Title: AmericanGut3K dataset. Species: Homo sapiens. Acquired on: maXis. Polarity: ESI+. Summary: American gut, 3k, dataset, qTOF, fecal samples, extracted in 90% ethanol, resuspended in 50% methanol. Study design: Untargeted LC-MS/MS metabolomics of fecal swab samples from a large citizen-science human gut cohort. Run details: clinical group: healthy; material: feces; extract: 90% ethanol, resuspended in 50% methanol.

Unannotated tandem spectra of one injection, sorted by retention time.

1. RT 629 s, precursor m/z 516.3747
# m/z	Int.
470.3158	100
158.9648	78
90.9756	69
324.9906	59
174.9343	55
427.2554	53
182.0936	51
226.9592	49
378.1523	47
474.2677	47
501.9934	47
469.3116	45
259.0543	43
444.2601	41

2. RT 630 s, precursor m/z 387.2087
# m/z	Int.
341.1947	100
385.2574	89
189.0133	23
283.0820	22
289.7064	16
360.1570	16
168.0702	12

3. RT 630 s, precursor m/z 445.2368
# m/z	Int.
445.2406	100
443.3014	16
399.2372	11
443.0110	3
226.1223	3
128.9528	3
278.1348	3
219.0724	2
381.0829	2
369.2935	2
172.9806	2
443.2202	2
329.9642	2
389.2198	2

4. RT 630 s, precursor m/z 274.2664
# m/z	Int.
203.1076	100
173.0915	92
88.0736	81
256.2574	77
206.8910	62
